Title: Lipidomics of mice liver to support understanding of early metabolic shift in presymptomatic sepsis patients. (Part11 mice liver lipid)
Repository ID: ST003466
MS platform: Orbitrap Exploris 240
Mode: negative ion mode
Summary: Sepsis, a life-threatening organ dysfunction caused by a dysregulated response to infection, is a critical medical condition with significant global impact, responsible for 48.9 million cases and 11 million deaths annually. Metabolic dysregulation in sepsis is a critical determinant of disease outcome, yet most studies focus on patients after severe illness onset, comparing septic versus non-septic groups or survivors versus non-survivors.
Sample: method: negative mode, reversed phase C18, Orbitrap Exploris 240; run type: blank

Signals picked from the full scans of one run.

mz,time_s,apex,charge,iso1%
379.931,1163,3.2e4,-,-
219.845,1163,2.6e4,-,-
637.833,1163,2.6e4,-,-
475.857,1163,3.5e4,-,-
391.004,1163,3.3e4,-,-
422.230,1164,3.6e4,-,-
250.965,1164,2.6e4,-,-
350.928,1165,5.6e4,-,-
934.782,1165,3.9e4,-,-
858.761,1165,3.7e4,-,-
711.775,1165,3.1e4,-,-
597.133,1165,2.8e4,-,-
298.156,1165,2.8e4,-,-
775.832,1165,2.7e4,-,-
563.836,1165,2.7e4,-,-
588.828,1165,2.7e4,-,-
214.953,1165,2.6e4,-,-
583.118,1165,4.4e4,-,-
215.868,1165,3.9e4,-,-
791.792,1165,3.5e4,-,-
803.830,1165,3.2e4,-,-
612.848,1165,3.1e4,-,-
385.879,1165,2.9e4,-,-
299.866,1165,2.6e4,-,-
257.919,1167,5.2e4,-,-
209.079,1167,3.5e4,-,-
289.891,1167,2.6e4,-,-
589.842,1167,4.2e4,-,-
644.770,1167,3.5e4,-,-
506.860,1167,2.9e4,-,-
452.884,1168,6.0e4,-,-
530.867,1168,4.6e4,-,-
207.976,1168,3.3e4,-,-
339.912,1168,3.0e4,-,-
516.826,1169,4.3e4,-,-
705.820,1169,4.2e4,-,-
654.798,1169,4.5e4,-,-
322.893,1169,4.1e4,-,-
657.827,1169,3.5e4,-,-
544.861,1169,3.5e4,-,-
322.904,1169,3.1e4,-,-
369.127,1169,3.1e4,-,-
504.135,1170,4.5e4,-,-
690.864,1170,3.2e4,-,-
631.824,1170,3.1e4,-,-
271.921,1170,4.1e4,-,-
1002.767,1170,3.1e4,-,-
538.904,1170,3.0e4,-,-
286.922,1170,2.7e4,-,-
305.215,1171,4.8e4,-,-
830.759,1171,3.5e4,-,-
248.972,1171,2.7e4,-,-
396.892,1171,2.6e4,-,-
986.794,1172,4.2e4,-,-
291.200,1172,7.3e4,-,-
379.931,1172,4.4e4,-,-
546.932,1172,3.9e4,-,-
233.930,1172,2.6e4,-,-
735.844,1173,3.7e4,-,-
580.913,1173,3.5e4,-,-
489.214,1173,3.3e4,-,-
250.965,1173,3.1e4,-,-
355.158,1173,3.1e4,-,-
512.166,1174,4.6e4,-,-
282.941,1174,4.5e4,-,-
205.840,1174,3.5e4,-,-
349.911,1174,3.3e4,-,-
206.942,1174,3.0e4,-,-
313.968,1174,2.6e4,-,-
425.865,1174,7.6e4,-,-
722.786,1174,5.5e4,-,-
599.870,1174,5.5e4,-,-
307.923,1174,3.4e4,-,-
765.803,1174,3.4e4,-,-
563.837,1174,3.3e4,-,-
924.754,1174,3.0e4,-,-
300.920,1174,2.7e4,-,-
790.774,1175,4.1e4,-,-
721.804,1176,6.8e4,-,-
462.879,1176,4.5e4,-,-
734.829,1176,4.5e4,-,-
699.809,1176,3.2e4,-,-
724.835,1176,3.0e4,-,-
521.854,1176,2.9e4,-,-
227.967,1176,2.7e4,-,-
383.143,1176,3.9e4,-,-
647.859,1176,3.8e4,-,-
779.763,1176,3.1e4,-,-
316.909,1176,3.0e4,-,-
574.848,1176,2.9e4,-,-
762.773,1177,5.4e4,-,-
711.838,1177,3.8e4,-,-
217.866,1177,3.7e4,-,-
354.909,1178,3.8e4,-,-
203.941,1178,3.8e4,-,-
630.811,1178,3.4e4,-,-
656.813,1178,3.1e4,-,-
295.954,1178,2.9e4,-,-
519.839,1178,3.9e4,-,-
585.271,1178,2.8e4,-,-
